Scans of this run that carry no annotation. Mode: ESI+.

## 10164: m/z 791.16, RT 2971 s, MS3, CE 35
502.6651 6
600.8153 9
605.1871 15
613.5378 15
651.6412 6
654.9448 8
660.1946 28
669.1904 100
711.4713 39
716.4358 11
717.1171 6
725.8137 71
746.3878 13
782.1069 6

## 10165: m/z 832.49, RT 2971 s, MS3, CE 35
668.9254 24
711.8697 26
725.6347 100
746.6519 37
759.9423 43
764.9838 21
766.3840 28
767.3643 21
774.1329 54
775.1331 91
776.0028 90
783.0135 70
814.8640 66
823.6118 68

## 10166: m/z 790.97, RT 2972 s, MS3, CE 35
526.4343 6
559.0239 9
595.9963 8
613.4128 9
633.4322 6
654.9109 9
659.9293 13
668.9622 68
699.0744 6
711.4554 31
716.5358 15
717.1636 10
725.5574 100
746.4948 21

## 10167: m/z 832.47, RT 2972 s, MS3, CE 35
669.1932 53
704.5552 32
725.4789 51
726.2547 35
766.6299 40
774.0392 50
775.0258 58
775.9009 100
783.2029 85
814.4475 42
815.1663 36
818.4804 71
819.2686 44
823.5256 52

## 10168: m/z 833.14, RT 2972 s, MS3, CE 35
669.2097 100
725.7361 84
760.1263 46
766.7124 40
774.0284 65
775.2060 70
776.1391 39
782.9026 98
783.5906 54
809.8832 45
814.7500 55
818.5223 65
819.3535 93
823.6821 97

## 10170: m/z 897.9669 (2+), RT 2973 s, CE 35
615.3076 10
775.8532 15
776.4770 11
791.1779 63
823.6279 10
832.6976 100
835.4080 18
960.5974 27
1017.6553 7
1180.6099 32
1181.7261 14
1293.7543 21
1294.8185 8
1422.8218 9

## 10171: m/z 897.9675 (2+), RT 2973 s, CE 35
615.3690 14
704.3996 6
725.4888 5
775.9813 21
790.9759 73
818.4379 5
823.4943 15
832.4770 100
835.4258 19
960.5523 36
1017.6099 9
1180.6169 49
1293.6893 27
1422.7098 14

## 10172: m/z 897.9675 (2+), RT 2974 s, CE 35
615.3642 21
776.2179 33
790.9850 57
791.6568 73
824.1306 18
832.4832 99
833.1448 100
835.4587 25
960.6123 45
961.6234 21
1180.6066 56
1181.6865 37
1293.6824 27
1294.7206 24

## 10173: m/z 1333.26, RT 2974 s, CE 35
987.7404 40
1127.5715 30
1162.0378 28
1201.3652 29
1210.8395 59
1267.2490 26
1274.3333 36
1277.2991 100
1283.3101 67
1287.7737 34
1289.3242 61
1301.0496 33
1303.2494 38
1307.1049 26

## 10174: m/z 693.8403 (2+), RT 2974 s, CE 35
229.1242 8
547.3416 13
654.4281 10
733.3721 27
840.3880 22
896.3318 6
1059.3413 15
1158.4973 100

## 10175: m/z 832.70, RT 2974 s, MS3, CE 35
668.9631 70
718.5900 49
725.5103 56
766.2752 31
766.9290 36
767.9367 23
768.7112 40
774.3073 34
774.9930 52
776.1730 100
782.8780 98
814.9993 39
818.3467 80
823.7680 47

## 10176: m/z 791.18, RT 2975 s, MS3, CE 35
353.4740 7
371.2553 15
484.1744 11
591.7266 7
644.5215 7
655.1456 20
668.9221 100
669.5922 14
711.5364 55
712.2289 15
716.6522 34
725.7602 87
746.4564 23
782.6566 9

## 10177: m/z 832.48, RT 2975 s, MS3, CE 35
669.0405 22
716.5903 18
718.4433 15
725.5698 43
731.4025 16
765.9042 20
774.0155 46
775.0251 39
776.0590 40
782.9681 35
809.8029 23
814.9455 32
818.4691 100
823.5723 31

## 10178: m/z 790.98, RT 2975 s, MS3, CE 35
484.3856 13
605.1202 8
612.3368 9
630.1071 7
633.6459 6
660.0631 20
668.9719 83
704.4851 19
711.4951 32
716.7203 26
718.6602 9
725.4627 100
746.5193 39
767.5013 7

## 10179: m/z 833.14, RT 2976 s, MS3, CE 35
669.1379 67
694.5528 44
712.0621 40
725.6720 72
751.5142 49
760.0528 55
765.2852 52
774.2317 61
775.3747 86
776.3760 56
783.1046 100
809.9769 63
818.7255 88
823.7693 60

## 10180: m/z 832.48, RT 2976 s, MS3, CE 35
569.4533 42
659.7853 37
718.6730 66
725.4005 100
726.1195 92
765.3651 38
767.3110 42
774.0836 73
775.8450 68
783.0998 80
814.7064 55
818.3207 43
818.9733 67
823.6115 77

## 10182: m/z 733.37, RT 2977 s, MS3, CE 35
547.5035 76
549.6132 47
705.3307 100
715.4630 29

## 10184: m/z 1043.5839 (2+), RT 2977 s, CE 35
1850.3533 17
1881.1493 16
1916.9832 15
1930.6749 16
1933.9454 24
1943.6014 14
1967.5094 15
1969.9930 18
1972.0022 40
1976.2147 100
1986.3494 47
1993.3973 13
1995.1667 58
1998.4034 48

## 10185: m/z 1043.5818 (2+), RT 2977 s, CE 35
1887.9581 28
1933.6156 25
1936.4489 66
1943.2452 22
1971.4298 100
1980.3805 25
1983.9211 22
1987.9890 29
1990.1447 47
1991.5881 28
1992.7694 47
1996.3319 22
1997.3883 22
1999.9950 20

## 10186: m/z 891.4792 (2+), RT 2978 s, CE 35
697.9142 8
707.4808 52
725.5223 67
772.4904 11
799.2206 13
808.0729 14
864.0749 12
941.7915 11
964.1321 13
971.8938 8
998.5397 10
1057.5737 100
1156.6561 12
1289.8615 8

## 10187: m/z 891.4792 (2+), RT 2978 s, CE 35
707.4882 33
708.5286 9
725.4910 51
767.6043 4
799.6913 4
816.9099 5
1008.5349 4
1057.5989 100
1058.6973 5
1156.4968 8
1307.8495 6

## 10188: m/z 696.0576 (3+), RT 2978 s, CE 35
245.1889 15
580.8668 31
583.4510 44
630.3992 100
827.4842 87
921.5784 26
926.4839 12
1032.6790 11
1160.6401 16
1259.6832 56
1917.9241 11
1922.8690 11
1938.3461 11
1987.9484 41

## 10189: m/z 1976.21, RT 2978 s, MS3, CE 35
1821.9802 12
1911.7380 19
1922.0168 14
1928.8376 10
1935.2361 12
1936.6643 40
1944.9878 27
1950.2876 11
1955.5278 21
1960.5220 40
1961.3694 11
1964.6699 67
1966.6658 100
1973.0164 15

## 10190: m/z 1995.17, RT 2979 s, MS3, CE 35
1789.4839 27
1816.5879 100
1837.3286 34
1904.3933 26
1938.2720 32
1941.8333 58
1955.6479 26
1962.2520 54
1968.5330 56
1979.8921 62
1983.7349 30
1985.2502 80
1987.2937 47
1993.1208 49

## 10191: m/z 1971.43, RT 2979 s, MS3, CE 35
1854.2158 34
1860.1643 19
1866.3452 12
1870.0208 11
1880.1716 38
1917.4226 15
1926.9207 100
1947.7400 22
1948.7939 17
1950.0784 32
1952.8474 58
1956.3335 21
1964.1396 13
1965.1631 39

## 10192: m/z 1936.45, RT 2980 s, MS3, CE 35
1824.1929 5
1858.5010 7
1883.4824 5
1889.6521 8
1892.0750 9
1896.1399 5
1901.2175 100
1904.9480 7
1907.5786 5
1910.5105 23
1920.3621 13
1925.9851 12
1931.1714 6
1932.7156 17

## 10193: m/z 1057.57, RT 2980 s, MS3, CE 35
508.0127 83
890.7599 100

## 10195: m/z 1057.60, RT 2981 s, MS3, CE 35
453.1342 18
455.3626 15
472.6112 14
475.4144 8
486.3505 9
538.5547 9
566.3899 9
583.4048 100
585.6082 7
797.6337 8
809.5492 29
811.4186 7
880.7153 20
908.6041 100

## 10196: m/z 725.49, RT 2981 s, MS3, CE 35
496.2823 7
697.3654 4
707.5150 100
708.5960 4

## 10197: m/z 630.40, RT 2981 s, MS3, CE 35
296.3733 6
496.3383 13
514.8342 5
515.9575 6
516.8391 17
531.2092 5
535.2740 8
580.8450 100
581.8346 9
613.0047 8
621.4521 30

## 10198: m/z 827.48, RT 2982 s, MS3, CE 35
342.3265 5
425.2668 10
427.4742 4
452.6772 13
453.2849 19
455.3461 15
472.3901 15
486.3005 5
555.5104 13
566.1789 26
583.4632 100
809.3921 7
810.3932 12

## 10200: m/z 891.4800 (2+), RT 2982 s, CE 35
658.2350 17
659.3379 26
707.5658 69
750.2059 19
767.5524 13
769.7044 23
773.3613 19
817.4345 20
847.8877 14
873.5452 67
1057.6211 100
1074.5027 14
1315.1558 23
1698.0061 34

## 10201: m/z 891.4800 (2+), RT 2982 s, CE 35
707.5690 37
708.6842 8
725.4481 47
816.9695 8
1057.6050 100
1156.5961 8
1307.6947 5

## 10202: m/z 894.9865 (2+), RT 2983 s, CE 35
469.3690 17
582.5048 10
654.1671 12
725.3245 13
730.4674 28
739.1985 100
803.9277 14
810.2206 79
812.6959 74
877.4318 10
1052.6604 10
1303.6199 9
1320.6014 25
1476.8545 24

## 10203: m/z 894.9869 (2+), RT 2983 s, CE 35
469.3973 26
653.9897 16
682.4411 13
725.1844 13
730.3378 24
738.9702 100
803.9095 20
810.0165 74
812.4963 76
1052.7853 17
1165.6965 12
1303.7357 16
1320.6469 32
1476.9031 39

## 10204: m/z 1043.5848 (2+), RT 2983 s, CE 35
1911.0502 15
1921.6809 27
1946.6119 13
1952.4323 100
1954.3600 17
1964.8425 10
1972.5885 11
1977.7371 12
1979.0685 13
1980.3118 30
1981.7902 10
1986.4954 21
1996.5094 11
1999.8087 26

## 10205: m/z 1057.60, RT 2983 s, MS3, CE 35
324.1844 9
453.1413 12
455.1228 16
472.3608 13
475.4393 8
555.5366 9
566.2181 15
583.5035 58
714.5402 16
763.4342 11
809.4762 23
880.5112 14
908.6072 100
1039.6759 14

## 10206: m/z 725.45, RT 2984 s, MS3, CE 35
478.3880 6
496.3326 10
624.2708 6
681.5689 5
689.4903 5
690.5543 7
707.5126 100
708.4145 7

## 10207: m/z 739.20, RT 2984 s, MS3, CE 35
553.6704 12
589.3720 11
633.5499 12
645.2292 16
654.3108 48
674.1383 10
682.5019 63
708.2981 14
716.9207 19
720.7977 16
721.6697 34
722.5056 19
725.2293 100
730.2424 23

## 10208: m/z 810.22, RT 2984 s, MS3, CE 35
454.2123 11
469.3960 25
582.5984 28
631.7654 11
644.3281 14
653.9310 66
654.5639 64
681.5251 11
695.6859 11
713.5013 13
718.7073 11
727.7891 100
775.1254 11
792.6672 71

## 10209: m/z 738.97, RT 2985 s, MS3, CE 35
567.3413 15
637.7368 30
645.5649 13
654.0421 63
667.5406 53
668.5717 12
673.8672 52
682.4108 100
690.6428 12
708.0375 13
716.4827 17
721.7772 49
725.1443 91
730.3158 34

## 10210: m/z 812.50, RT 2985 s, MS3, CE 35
584.3401 21
654.1602 36
688.8804 18
700.5826 17
710.5726 16
739.0048 27
754.3550 32
755.9763 72
781.5236 21
786.8276 15
794.6243 33
795.4468 45
798.5048 100
804.0327 29

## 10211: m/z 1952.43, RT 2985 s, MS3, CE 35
1807.0735 37
1843.3320 27
1855.1248 18
1865.4663 17
1880.4719 14
1883.2283 28
1921.3718 27
1925.7844 30
1928.9128 20
1936.5442 35
1939.5271 24
1941.8574 18
1949.7302 29
1950.5422 100

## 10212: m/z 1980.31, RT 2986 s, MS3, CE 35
1872.3735 9
1912.2063 7
1928.6428 8
1929.3845 13
1930.8616 7
1943.5144 7
1961.3611 8
1962.1882 8
1964.9753 17
1968.9282 17
1969.9543 20
1971.0701 30
1972.1892 36
1975.8555 100

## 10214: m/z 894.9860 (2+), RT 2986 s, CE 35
469.3940 24
582.4260 20
654.0011 21
725.0226 24
730.3694 32
737.4765 12
738.9108 100
803.8484 22
810.0007 94
812.4977 82
877.5139 13
1303.7513 16
1320.7484 30
1476.9043 35

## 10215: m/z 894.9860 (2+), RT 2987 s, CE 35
469.3889 20
582.5526 11
654.1215 12
725.2464 11
730.6376 21
739.1127 100
804.1812 16
810.1929 86
812.7404 75
1303.6327 12
1320.6783 18
1321.7225 11
1476.8490 24
1478.0087 12

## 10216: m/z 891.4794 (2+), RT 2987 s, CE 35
707.5274 30
708.5504 5
725.4560 68
1057.5859 100
1156.5836 9

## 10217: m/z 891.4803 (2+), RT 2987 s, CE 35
428.5297 37
692.2820 52
695.6390 61
707.4091 28
767.2323 44
827.9628 34
863.8054 33
872.9863 54
1057.5446 100
1156.6777 40
1654.2664 53
1682.4213 25
1766.8966 31
1782.7019 95

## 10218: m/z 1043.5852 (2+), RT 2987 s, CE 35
1907.4330 23
1911.5964 10
1914.2448 16
1934.3344 13
1950.9149 15
1957.0735 12
1967.2854 90
1976.0638 100
1979.4156 10
1983.5608 33
1984.8138 32
1988.2172 16
1996.9310 34
1997.9647 24

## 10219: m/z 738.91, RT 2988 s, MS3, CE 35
454.2782 27
560.1722 15
567.4401 15
645.2535 14
654.0696 85
673.7346 29
681.6242 17
682.5661 100
689.3854 25
716.4161 17
721.5358 27
722.2866 14
725.0578 98
730.2962 29

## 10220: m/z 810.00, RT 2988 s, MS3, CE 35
437.4142 11
454.4912 13
468.7946 16
469.4951 38
582.5703 10
636.8029 11
645.3717 14
653.9523 100
669.9487 18
695.6526 16
713.5630 14
727.5366 62
787.1798 10
792.7523 57

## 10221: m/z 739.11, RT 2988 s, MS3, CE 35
512.2032 23
654.1926 79
667.6627 35
674.2320 50
681.9775 20
682.6965 64
689.4236 36
708.8535 20
716.4123 37
721.4478 42
722.2279 36
725.0923 100
725.7576 28
730.4119 29

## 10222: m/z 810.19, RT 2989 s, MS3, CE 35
355.3647 19
469.3420 43
497.4138 12
582.4637 25
644.5449 21
645.4034 31
653.9933 100
654.6721 40
705.4267 14
713.6359 36
727.4921 99
784.0372 13
792.6501 76
793.6081 14

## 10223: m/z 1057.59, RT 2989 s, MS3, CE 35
437.4267 14
454.4387 9
471.9922 10
566.4553 8
583.1686 35
645.9656 7
908.7180 100

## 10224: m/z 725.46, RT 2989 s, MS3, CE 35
288.0819 9
496.7644 47
707.5075 100

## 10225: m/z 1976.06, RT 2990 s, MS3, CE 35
1854.1621 15
1886.2068 15
1896.2029 12
1897.0300 23
1928.0945 15
1940.6897 100
1943.5027 13
1948.3176 11
1952.1560 22
1954.4380 30
1958.4082 15
1961.9182 79
1965.9133 13
1970.6707 11

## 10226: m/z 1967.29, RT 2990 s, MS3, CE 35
1809.8508 34
1893.2888 32
1902.6992 65
1916.9492 95
1926.0911 56
1927.3245 37
1934.5662 32
1938.2227 59
1944.2847 100
1947.9441 64
1953.5129 31
1954.4006 43
1959.0476 63
1964.9216 51

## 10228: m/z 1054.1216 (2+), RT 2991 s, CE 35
898.6477 18
939.2745 83
956.5281 39
995.8409 88
1013.5271 17
1094.8365 22
1151.8074 45
1152.8119 19
1460.9222 36
1461.8942 18
1666.9823 27
1948.8518 27
1984.2128 58
1992.2836 100

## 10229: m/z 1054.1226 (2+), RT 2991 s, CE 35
939.0819 51
995.5869 49
1151.9159 37
1460.9761 48
1666.9171 26
1933.6511 35
1938.6135 25
1943.8372 32
1969.0416 26
1973.5930 24
1976.8947 88
1986.3353 24
1994.7322 100
1996.6644 25

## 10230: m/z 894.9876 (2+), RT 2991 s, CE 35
469.4424 27
582.4613 13
653.9189 13
730.3702 27
738.9816 100
804.1431 14
809.9742 73
812.4733 63
1052.6472 12
1165.8555 12
1207.7079 13
1303.7543 12
1320.7166 27
1476.8370 30

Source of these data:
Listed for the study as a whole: food metagenome, blank sample
Mass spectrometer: LTQ-FT (Thermo Fisher Scientific)
This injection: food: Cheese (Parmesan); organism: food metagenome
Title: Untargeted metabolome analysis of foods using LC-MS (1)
